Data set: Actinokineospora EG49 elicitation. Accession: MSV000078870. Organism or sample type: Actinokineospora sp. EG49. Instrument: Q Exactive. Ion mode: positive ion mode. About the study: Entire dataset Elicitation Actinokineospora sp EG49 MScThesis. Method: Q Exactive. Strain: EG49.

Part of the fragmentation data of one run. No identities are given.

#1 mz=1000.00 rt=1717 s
m/z        intensité
57.070     48.7
58.065     31.0
67.054     27.4
69.070     88.5
71.086     39.5
75.026     30.1
81.070     65.4
83.085     65.3
85.101     30.2
87.055     17.7
93.036     33.4
93.070     16.2
95.085     65.9
97.101     42.1
105.070    14.3
107.085    17.1
109.101    39.1
111.117    26.2
121.101    23.7
123.116    21.8
133.101    14.4
135.116    17.9
250.252    31.3
262.252    31.9
264.268    100.0
265.271    15.1
278.283    19.4
395.366    15.6

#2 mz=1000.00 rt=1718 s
m/z        intensité
57.070     49.2
58.065     25.9
67.054     26.4
69.070     80.0
71.085     37.1
75.026     28.0
81.070     64.8
83.085     65.5
85.101     26.4
93.036     32.3
93.070     13.7
95.085     67.4
97.101     41.7
105.070    13.5
107.085    16.8
109.101    39.8
111.116    25.4
121.101    23.6
123.116    19.6
133.101    14.9
135.116    17.4
250.252    27.8
262.252    28.5
264.268    100.0
265.271    13.4
278.283    15.7
282.278    14.4
395.366    14.6

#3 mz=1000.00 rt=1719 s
m/z        intensité
55.055     16.0
57.070     53.9
58.065     30.2
67.054     25.9
69.070     92.6
71.086     42.0
75.026     28.5
81.070     70.3
83.085     72.3
85.101     31.5
87.055     15.8
93.036     34.8
93.070     19.0
95.085     74.8
97.101     40.7
105.070    14.1
107.085    19.4
109.101    42.9
111.117    26.9
121.101    24.8
123.117    21.7
133.101    15.5
135.116    15.7
250.252    26.9
262.252    29.5
264.268    100.0
278.284    17.8
282.279    14.4

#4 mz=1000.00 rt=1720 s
m/z        intensité
55.054     14.0
57.070     46.4
58.065     32.1
67.054     26.4
69.070     86.1
71.085     38.5
75.026     25.2
81.070     68.3
83.085     68.2
85.101     30.8
87.055     17.8
93.036     36.2
93.070     15.9
95.085     72.5
97.101     41.1
104.081    14.5
105.070    13.7
107.085    16.7
109.101    38.1
111.116    25.5
121.101    22.3
123.116    18.6
135.116    15.4
250.252    27.6
262.252    30.0
264.268    100.0
278.283    18.5
395.366    14.8

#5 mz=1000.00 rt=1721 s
m/z        intensité
57.070     48.2
58.065     29.5
67.054     24.5
69.070     81.7
71.085     39.3
75.026     26.8
81.070     68.6
83.085     64.4
85.101     26.1
87.055     17.0
93.036     33.1
93.070     14.5
95.085     66.8
97.101     40.3
107.085    17.3
109.101    39.0
111.116    23.9
121.101    20.8
123.116    18.2
135.116    13.4
145.101    12.7
147.116    12.6
159.116    12.7
250.252    25.8
262.252    29.0
264.268    100.0
265.271    14.6
278.283    18.7

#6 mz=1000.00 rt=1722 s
m/z        intensité
57.070     38.8
58.065     39.9
67.054     21.2
69.070     65.8
71.085     32.3
75.026     23.4
81.070     55.1
83.085     55.7
85.101     21.1
87.055     20.7
93.036     28.7
93.070     13.9
95.085     56.5
97.101     33.0
104.081    14.3
107.085    14.4
109.101    38.0
111.116    21.4
121.101    19.0
123.116    17.3
133.101    13.2
135.116    15.5
250.252    27.5
262.252    32.2
264.268    100.0
265.271    13.3
278.283    18.2
282.278    12.6

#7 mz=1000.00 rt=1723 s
m/z        intensité
57.070     35.7
58.065     45.7
67.054     16.1
69.070     59.2
71.085     29.1
75.026     18.2
81.070     42.6
83.085     40.7
84.080     15.2
85.101     18.1
87.055     18.8
93.036     20.3
95.085     43.7
97.101     26.4
104.081    14.5
109.101    26.6
111.116    20.3
121.101    12.6
123.116    13.8
135.116    11.3
250.252    30.2
262.252    32.8
264.267    100.0
265.271    15.1
278.283    19.0
282.278    15.6
395.366    13.5
440.419    15.6

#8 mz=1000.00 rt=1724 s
m/z        intensité
55.054     13.2
57.070     41.8
58.065     28.1
67.054     21.8
69.070     79.4
71.085     34.3
75.026     27.0
81.070     59.7
83.085     55.7
85.101     23.1
87.055     15.4
93.036     31.4
93.070     14.1
95.085     60.6
97.101     36.7
107.085    13.9
109.101    35.0
111.117    24.0
121.101    19.4
123.116    17.9
135.116    13.3
250.252    27.4
262.252    30.5
264.268    100.0
265.271    13.1
278.283    16.7
282.278    13.9
395.366    14.6

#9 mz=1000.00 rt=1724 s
m/z        intensité
55.054     13.2
57.070     44.8
58.065     30.2
67.054     24.5
69.070     81.6
71.086     37.0
75.026     25.6
81.070     61.0
83.085     58.7
85.101     26.9
87.055     15.3
93.036     35.5
93.070     14.1
95.085     64.6
97.101     36.9
107.085    16.2
109.101    33.0
111.117    23.5
121.101    20.3
123.116    19.8
133.101    15.2
135.116    15.2
250.252    27.1
262.252    31.4
264.268    100.0
265.271    13.9
278.284    14.8
282.278    13.5

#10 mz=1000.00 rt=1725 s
m/z        intensité
55.054     14.5
57.070     47.3
58.065     29.5
67.054     27.0
69.070     89.8
71.086     39.8
75.026     29.3
81.070     69.7
83.085     64.6
85.101     28.1
87.055     17.2
93.036     33.1
93.070     15.4
95.085     70.4
97.101     41.6
107.085    16.1
109.101    41.9
111.117    26.2
121.101    22.4
123.116    19.6
133.101    14.1
135.116    15.1
159.116    13.6
250.252    29.0
262.252    27.0
264.268    100.0
278.283    16.5
395.366    14.1

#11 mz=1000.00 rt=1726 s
m/z        intensité
57.070     44.5
58.065     29.9
67.054     27.0
69.070     85.1
71.086     37.5
75.026     27.4
81.070     65.8
83.085     60.9
85.101     25.9
87.055     17.3
93.036     33.2
93.070     16.2
95.085     68.9
97.101     39.3
104.082    12.9
107.085    15.6
109.101    42.4
111.117    24.2
121.101    21.6
123.116    20.0
133.101    15.0
135.116    15.1
250.252    24.0
262.252    26.7
264.268    100.0
265.271    14.1
278.283    15.6
395.366    14.7

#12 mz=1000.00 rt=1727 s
m/z        intensité
55.054     14.0
57.070     47.2
58.065     31.3
67.054     26.7
69.070     90.0
71.086     39.8
75.026     29.8
81.070     70.8
83.085     63.6
85.101     27.9
87.055     16.4
93.036     38.7
93.070     18.5
95.085     75.5
97.101     42.0
107.085    19.3
109.101    43.7
111.117    26.4
121.101    23.2
123.116    21.4
133.101    15.8
135.116    16.1
159.116    14.3
250.252    25.9
262.252    29.0
264.268    100.0
278.283    17.0
395.366    13.5
